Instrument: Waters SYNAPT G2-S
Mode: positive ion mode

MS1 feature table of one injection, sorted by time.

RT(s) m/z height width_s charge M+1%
46 353.112 2.7e3 4 1 27
46 241.129 2.5e3 12 - -
46 533.220 2.5e3 4 - -
46 146.082 2.0e3 5 - -
46 246.109 1.9e3 5 - -
46 188.092 1.9e3 5 - -
46 152.035 1.7e3 4 - -
46 353.085 1.5e3 6 - -
46 369.058 1.4e3 4 - -
46 389.020 1.3e3 3 - -
46 288.106 1.1e3 7 - -
46 111.008 9.9e2 6 - -
46 404.998 9.2e2 6 - -
46 591.133 8.5e2 4 - -
46 252.097 7.9e2 10 - -
46 256.118 7.4e2 17 - -
46 214.108 7.2e2 17 - -
46 167.118 6.9e2 9 - -
46 139.003 5.6e2 6 - -
47 230.113 7.9e3 8 - -
47 113.024 7.1e3 5 - -
47 179.118 3.0e3 9 - -
47 127.061 2.4e3 3 - -
47 124.076 2.0e3 4 - -
47 162.022 1.6e3 7 - -
47 231.146 1.6e3 8 - -
47 226.119 1.5e3 9 - -
47 279.093 1.2e3 11 - -
47 246.041 8.0e2 7 - -
47 151.039 6.1e2 8 - -
48 327.012 7.8e3 4 - -
48 126.055 7.8e3 8 - -
48 517.095 6.5e3 6 - -
48 224.091 5.8e3 6 - -
48 274.103 5.3e3 4 - -
48 113.071 4.4e3 5 - -
48 201.087 3.6e3 5 - -
48 501.120 3.4e3 4 - -
48 115.087 3.2e3 4 - -
48 220.130 2.6e3 5 - -
48 192.102 2.3e3 4 - -
48 180.102 2.2e3 9 - -
48 316.102 2.2e3 5 - -
48 135.006 2.1e3 6 - -
48 242.102 1.3e3 6 - -
48 334.113 1.3e3 4 - -
48 223.070 1.3e3 6 - -
48 399.127 1.2e3 7 - -
48 303.119 1.0e3 7 - -
48 257.096 9.1e2 6 - -
48 177.033 7.4e2 5 - -
48 183.076 5.4e2 8 - -
48 147.077 4.0e2 21 - -
48 179.069 3.9e2 7 - -
49 459.090 6.9e3 5 - -
49 158.129 5.8e3 6 - -
49 370.073 5.1e3 5 - -
49 443.115 4.8e3 5 - -
49 430.198 4.1e3 5 - -
49 171.113 3.9e3 4 - -
49 227.103 3.7e3 12 - -
49 203.139 3.5e3 7 - -
49 240.134 3.1e3 10 - -
49 227.091 2.9e3 5 - -
49 231.134 2.9e3 6 - -
49 152.057 2.7e3 8 - -
49 199.022 1.3e3 8 - -
49 148.060 1.3e3 6 - -
49 177.055 1.2e3 6 - -
49 203.050 1.2e3 5 - -
49 172.061 1.0e3 8 - -
49 272.072 8.5e2 9 - -
49 218.138 6.4e2 10 - -
51 304.150 8.4e3 5 - -
51 456.153 6.2e3 4 - -
51 474.163 5.4e3 5 - -
51 217.118 3.7e3 6 - -
51 273.145 3.7e3 6 - -
51 275.160 3.3e3 5 - -
51 166.050 3.2e3 5 - -
51 253.081 2.0e3 6 - -
51 199.108 1.6e3 8 - -
51 227.066 1.3e3 8 - -
51 306.155 1.2e3 6 - -
51 210.076 1.2e3 5 - -
51 181.098 1.1e3 17 - -
51 212.092 1.1e3 7 - -
51 204.087 1.1e3 5 - -
51 559.234 1.1e3 7 - -
51 275.124 8.5e2 6 - -
51 164.070 7.0e2 32 - -
51 159.029 5.3e2 11 - -
51 192.067 4.3e2 9 - -
52 256.082 6.7e3 7 - -
52 399.068 6.5e3 3 - -
52 180.052 5.0e3 4 - -
52 167.071 4.8e3 6 - -
52 383.094 4.7e3 5 - -
52 184.060 4.1e3 6 - -
52 326.124 4.1e3 4 1 15
